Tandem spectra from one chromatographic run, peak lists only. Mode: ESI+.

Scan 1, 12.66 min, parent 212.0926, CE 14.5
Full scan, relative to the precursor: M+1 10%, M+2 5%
M/Z | INTENSITY
----- | -----
212.0924 | 378
204.0660 | 61
178.0773 | 55
177.0740 | 81
176.0715 | 999
161.0383 | 75
160.0464 | 147
159.0451 | 602
158.0594 | 114
151.0377 | 73
147.0779 | 56
147.0457 | 72
135.0078 | 74
131.0133 | 227
123.0095 | 75
121.0284 | 62
116.9975 | 68
107.0453 | 85

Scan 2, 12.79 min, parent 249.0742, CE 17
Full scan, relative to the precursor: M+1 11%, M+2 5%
M/Z | INTENSITY
----- | -----
249.0729 | 999
238.1073 | 286
223.9738 | 139
218.0795 | 148
185.0327 | 136
159.0473 | 199
158.0592 | 240
150.0898 | 148
133.0284 | 246
131.0150 | 160
124.0855 | 129
121.0288 | 203
119.0139 | 140
116.0696 | 304
115.0852 | 145
114.1269 | 301
113.1075 | 174
100.0739 | 219

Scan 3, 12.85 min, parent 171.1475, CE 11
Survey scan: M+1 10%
M/Z | INTENSITY
----- | -----
171.1474 | 275
160.0556 | 59
159.0458 | 412
158.0610 | 999
135.0090 | 312
129.0998 | 76
119.0145 | 58
116.9990 | 74
113.0771 | 64
112.0744 | 415
111.0427 | 79
103.0187 | 61

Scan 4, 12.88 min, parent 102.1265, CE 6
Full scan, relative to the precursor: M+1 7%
M/Z | INTENSITY
----- | -----
102.1264 | 999
100.1114 | 7
100.0821 | 53
100.0744 | 52
100.0186 | 10

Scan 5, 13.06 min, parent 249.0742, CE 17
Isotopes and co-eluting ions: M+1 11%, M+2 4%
M/Z | INTENSITY
----- | -----
249.0735 | 999
238.1062 | 289
220.1261 | 233
219.1071 | 174
203.0902 | 178
201.0992 | 158
192.0619 | 186
159.0447 | 274
148.0065 | 173
147.0741 | 316
143.0014 | 251
134.9690 | 189
133.0284 | 190
132.9947 | 165
130.0464 | 169
124.9367 | 188
114.1259 | 249
113.1068 | 239

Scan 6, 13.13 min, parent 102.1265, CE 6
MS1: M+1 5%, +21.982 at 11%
M/Z | INTENSITY
----- | -----
102.1264 | 999
100.1117 | 17
100.0756 | 128
100.0224 | 20

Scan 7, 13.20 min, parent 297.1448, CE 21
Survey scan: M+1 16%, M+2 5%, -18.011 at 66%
M/Z | INTENSITY
----- | -----
297.1442 | 770
294.1490 | 499
293.1496 | 999
281.1493 | 684
280.1169 | 910
261.1230 | 876
243.1100 | 449
212.0917 | 843
202.0850 | 866
147.0742 | 469
135.0090 | 446
130.0490 | 759
127.0840 | 685
125.0695 | 570
121.0306 | 840
113.1063 | 480
111.0903 | 489
100.0739 | 954

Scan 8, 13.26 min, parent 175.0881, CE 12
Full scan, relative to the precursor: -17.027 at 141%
M/Z | INTENSITY
----- | -----
175.0885 | 193
172.1496 | 63
171.1474 | 314
160.0573 | 56
159.0457 | 287
158.0612 | 999
147.0458 | 41
135.0086 | 288
133.0300 | 62
130.0487 | 41
116.9974 | 72
113.0767 | 41
112.0744 | 404
104.9996 | 65
103.0206 | 41

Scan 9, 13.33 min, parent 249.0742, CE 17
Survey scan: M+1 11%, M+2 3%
M/Z | INTENSITY
----- | -----
249.0726 | 999
229.0997 | 203
214.0507 | 152
202.0886 | 229
159.0451 | 341
158.0600 | 196
149.1162 | 186
148.0858 | 162
142.9978 | 314
136.9298 | 194
131.0795 | 200
129.0456 | 156
127.1193 | 204
116.0697 | 324
115.1291 | 169
114.1248 | 288
103.0195 | 178
101.0588 | 158

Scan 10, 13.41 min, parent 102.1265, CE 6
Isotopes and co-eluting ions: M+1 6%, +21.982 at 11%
M/Z | INTENSITY
----- | -----
102.1264 | 999
100.0798 | 95
100.0215 | 7

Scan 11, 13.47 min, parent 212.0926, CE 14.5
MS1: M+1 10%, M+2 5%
M/Z | INTENSITY
----- | -----
212.0928 | 345
178.0688 | 66
177.0711 | 65
176.0720 | 999
160.0496 | 112
159.0455 | 565
158.0598 | 128
150.0919 | 46
135.0079 | 61
134.0244 | 46
131.0136 | 170
123.0075 | 74
121.0288 | 55
119.0139 | 70
116.9977 | 169
114.0900 | 53
108.9913 | 47
103.0188 | 95

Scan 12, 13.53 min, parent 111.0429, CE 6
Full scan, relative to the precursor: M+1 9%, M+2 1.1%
M/Z | INTENSITY
----- | -----
111.0426 | 999
109.0765 | 8
109.0021 | 10
108.0806 | 15
105.0678 | 34
102.0552 | 5
100.0850 | 13

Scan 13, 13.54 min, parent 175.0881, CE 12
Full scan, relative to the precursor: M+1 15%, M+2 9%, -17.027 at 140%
M/Z | INTENSITY
----- | -----
175.0879 | 167
171.1466 | 311
160.0535 | 77
159.0457 | 544
158.0614 | 999
156.1367 | 50
141.0352 | 48
135.0087 | 346
133.0286 | 71
131.0136 | 49
129.1006 | 61
119.0143 | 57
116.9979 | 85
115.0205 | 57
113.0039 | 50
112.0744 | 390
104.9981 | 64
103.0200 | 76

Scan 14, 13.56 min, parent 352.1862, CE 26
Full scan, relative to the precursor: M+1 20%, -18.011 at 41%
M/Z | INTENSITY
----- | -----
350.1708 | 162
349.0881 | 107
348.0933 | 124
347.0909 | 999
316.1646 | 53
279.1345 | 83
266.1031 | 128
265.1187 | 113
239.1035 | 212
221.0933 | 215
196.0609 | 126
192.0534 | 75
164.0354 | 71
143.0801 | 89
141.1007 | 76
135.0083 | 77
113.1042 | 77
112.0979 | 379

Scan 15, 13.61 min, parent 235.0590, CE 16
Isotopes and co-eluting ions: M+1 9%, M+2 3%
M/Z | INTENSITY
----- | -----
235.0584 | 999
232.1732 | 30
231.1450 | 39
231.0640 | 43
219.1140 | 38
217.0452 | 56
177.0708 | 31
159.0452 | 98
158.0632 | 56
152.0740 | 32
147.0068 | 66
143.1145 | 47
142.0836 | 34
140.1505 | 53
131.1145 | 47
129.0218 | 35
104.0208 | 34
100.0738 | 31

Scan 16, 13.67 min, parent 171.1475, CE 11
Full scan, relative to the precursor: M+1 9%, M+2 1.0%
M/Z | INTENSITY
----- | -----
171.1470 | 434
160.0555 | 61
159.0456 | 466
158.0611 | 999
135.0087 | 294
131.0135 | 57
119.0143 | 92
116.9982 | 114
112.0744 | 436
111.0426 | 100
104.9993 | 92
103.0191 | 45

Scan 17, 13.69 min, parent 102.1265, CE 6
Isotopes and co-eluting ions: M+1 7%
M/Z | INTENSITY
----- | -----
102.1266 | 999
100.1195 | 12
100.1111 | 37
100.0797 | 123

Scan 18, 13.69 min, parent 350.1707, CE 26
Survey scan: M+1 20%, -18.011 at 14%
M/Z | INTENSITY
----- | -----
350.1697 | 54
348.0937 | 105
347.0911 | 999
239.1036 | 194
221.0925 | 210
196.0615 | 101
192.0542 | 82
164.0345 | 51
113.1049 | 44
112.0979 | 273

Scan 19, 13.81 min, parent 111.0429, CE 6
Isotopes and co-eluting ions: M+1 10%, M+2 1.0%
M/Z | INTENSITY
----- | -----
111.0424 | 999
109.0968 | 9
109.0603 | 6
109.0105 | 7
108.0772 | 11
108.0412 | 15
104.0137 | 6
103.0251 | 10
102.0342 | 11

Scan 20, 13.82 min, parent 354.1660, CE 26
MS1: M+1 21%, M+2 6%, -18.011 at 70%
M/Z | INTENSITY
----- | -----
350.1711 | 93
349.0876 | 107
348.0933 | 109
347.0912 | 999
279.1343 | 64
266.1035 | 53
265.1187 | 62
239.1033 | 250
221.0923 | 287
196.0618 | 132
192.0541 | 121
164.0350 | 62
152.0360 | 63
143.0802 | 52
141.1003 | 53
135.0087 | 43
113.1046 | 50
112.0978 | 351

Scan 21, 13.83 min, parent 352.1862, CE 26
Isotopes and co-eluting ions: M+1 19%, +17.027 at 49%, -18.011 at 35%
M/Z | INTENSITY
----- | -----
350.1702 | 109
349.0881 | 102
348.0927 | 145
347.0910 | 999
279.1352 | 64
266.1032 | 77
265.1177 | 64
239.1036 | 195
221.0926 | 252
196.0614 | 132
192.0541 | 87
164.0355 | 52
152.0362 | 50
143.0803 | 41
141.1012 | 63
125.1053 | 43
113.1053 | 75
112.0979 | 354

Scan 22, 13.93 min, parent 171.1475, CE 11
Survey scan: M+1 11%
M/Z | INTENSITY
----- | -----
171.1478 | 342
160.0551 | 61
159.0625 | 119
159.0452 | 378
158.0612 | 999
135.0087 | 209
133.0291 | 43
131.0138 | 59
129.1010 | 73
119.0143 | 57
116.9978 | 43
115.0189 | 54
112.0742 | 475
111.0423 | 111
104.9976 | 48

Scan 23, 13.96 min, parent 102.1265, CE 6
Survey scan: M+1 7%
M/Z | INTENSITY
----- | -----
102.1263 | 999
100.1111 | 33
100.0802 | 119
100.0361 | 17
100.0185 | 23

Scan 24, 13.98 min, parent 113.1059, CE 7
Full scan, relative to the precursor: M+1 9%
M/Z | INTENSITY
----- | -----
113.1059 | 836
111.0781 | 42
111.0426 | 999
110.0696 | 87

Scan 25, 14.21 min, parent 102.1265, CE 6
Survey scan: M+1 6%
M/Z | INTENSITY
----- | -----
102.1263 | 999
100.1105 | 28
100.0817 | 68

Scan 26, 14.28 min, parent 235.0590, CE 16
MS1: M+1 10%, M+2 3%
M/Z | INTENSITY
----- | -----
235.0583 | 999
231.0602 | 50
216.0636 | 61
211.1463 | 41
204.1010 | 107
197.1724 | 34
196.1012 | 57
189.0715 | 37
177.0570 | 46
159.0443 | 51
142.9972 | 29
141.1416 | 46
133.0283 | 71
132.9713 | 71
130.0278 | 63
127.0869 | 46
109.0349 | 53
102.0869 | 37

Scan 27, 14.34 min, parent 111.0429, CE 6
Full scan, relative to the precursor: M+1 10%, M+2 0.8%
M/Z | INTENSITY
----- | -----
111.0424 | 999
109.1000 | 17
109.0755 | 33
109.0493 | 27
109.0349 | 18
108.0776 | 27
108.0664 | 22
103.0201 | 12
102.0528 | 30
100.9925 | 11

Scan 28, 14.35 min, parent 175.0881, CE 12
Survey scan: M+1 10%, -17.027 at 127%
M/Z | INTENSITY
----- | -----
175.0876 | 91
173.1264 | 47
171.1474 | 306
160.0573 | 110
159.0636 | 124
159.0457 | 400
158.0614 | 999
135.0086 | 239
129.1001 | 88
119.0146 | 76
116.9986 | 83
116.0689 | 41
112.0742 | 436
103.0193 | 45

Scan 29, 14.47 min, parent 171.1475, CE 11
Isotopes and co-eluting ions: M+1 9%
M/Z | INTENSITY
----- | -----
171.1473 | 326
160.0548 | 89
159.0645 | 98
159.0455 | 193
158.0615 | 999
135.0085 | 208
129.0999 | 75
119.0138 | 70
116.9990 | 57
116.0676 | 44
112.0745 | 493
111.0426 | 82
104.9981 | 41
103.0197 | 72

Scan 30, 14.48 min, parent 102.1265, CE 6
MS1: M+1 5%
M/Z | INTENSITY
----- | -----
102.1266 | 999
100.1115 | 22
100.0807 | 95
100.0374 | 13
100.0181 | 15

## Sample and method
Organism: Homo sapiens
MS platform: Agilent 6550 QTOF
Material: follicular fluid
Method: HILIC positive mode
Run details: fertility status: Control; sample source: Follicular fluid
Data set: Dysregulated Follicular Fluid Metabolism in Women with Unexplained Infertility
